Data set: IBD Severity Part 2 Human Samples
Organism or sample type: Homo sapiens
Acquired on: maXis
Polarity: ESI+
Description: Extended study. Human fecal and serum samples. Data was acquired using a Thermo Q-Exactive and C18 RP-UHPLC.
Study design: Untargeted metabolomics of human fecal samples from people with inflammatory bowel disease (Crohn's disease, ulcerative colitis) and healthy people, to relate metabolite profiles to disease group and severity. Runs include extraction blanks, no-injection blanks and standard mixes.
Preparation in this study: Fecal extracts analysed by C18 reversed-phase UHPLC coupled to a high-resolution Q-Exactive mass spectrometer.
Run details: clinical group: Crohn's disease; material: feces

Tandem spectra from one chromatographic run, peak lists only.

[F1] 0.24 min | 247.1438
70.0663 / 3171, 71.0507 / 1525, 84.0824 / 1566, 96.0812 / 1256, 98.0971 / 3291, 101.0098 / 1721,
114.0926 / 2554, 130.0986 / 4883, 142.0877 / 10000, 143.0197 / 1251

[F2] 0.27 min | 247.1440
70.0663 / 3667, 71.0503 / 887, 72.0817 / 1110, 84.0820 / 847, 96.0819 / 1483, 98.0980 / 2856,
114.0932 / 2512, 130.0986 / 3757, 142.0872 / 10000, 143.0912 / 993

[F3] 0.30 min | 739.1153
100.0757 / 414, 101.0613 / 1658, 118.0870 / 10000, 119.0919 / 630, 423.1487 / 375, 622.0287 / 3477,
623.0228 / 340

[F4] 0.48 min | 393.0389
110.9763 / 843, 138.9718 / 876, 156.9818 / 10000, 174.9923 / 8472, 175.9956 / 420, 193.0029 / 5659,
211.0134 / 778, 256.9991 / 406, 275.0090 / 2050, 293.0183 / 870

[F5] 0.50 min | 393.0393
110.9760 / 884, 128.9875 / 530, 138.9716 / 1313, 156.9817 / 10000, 157.9854 / 477, 174.9925 / 9834,
193.0031 / 6152, 211.0141 / 877, 275.0079 / 2111, 293.0179 / 640

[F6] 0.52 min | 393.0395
110.9772 / 737, 138.9717 / 1306, 156.9823 / 9316, 157.9843 / 354, 174.9929 / 10000, 175.9953 / 721,
193.0032 / 6860, 211.0127 / 871, 275.0085 / 1906, 293.0206 / 441

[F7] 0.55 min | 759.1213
121.0660 / 3669, 138.0925 / 1981, 622.0286 / 10000, 623.0318 / 1251, 695.9846 / 231

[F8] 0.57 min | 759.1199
121.0658 / 3047, 138.0924 / 2100, 139.0968 / 242, 622.0286 / 10000, 623.0334 / 1621

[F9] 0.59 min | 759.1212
121.0660 / 3760, 122.0689 / 331, 138.0927 / 1967, 139.0967 / 447, 622.0295 / 10000, 623.0319 / 1144,
624.0334 / 261

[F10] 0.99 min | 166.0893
77.0400 / 2115, 79.0551 / 515, 84.9607 / 992, 91.0555 / 1292, 93.0704 / 652, 95.0518 / 897,
103.0556 / 10000, 104.0587 / 1049, 105.0452 / 681, 120.0822 / 4375

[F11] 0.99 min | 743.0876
122.0581 / 1604, 644.0107 / 10000, 645.0152 / 1545, 646.0116 / 406

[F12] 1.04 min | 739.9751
122.0586 / 1084, 313.0433 / 450, 602.0267 / 663, 644.0098 / 10000, 645.0165 / 2212, 695.9844 / 516
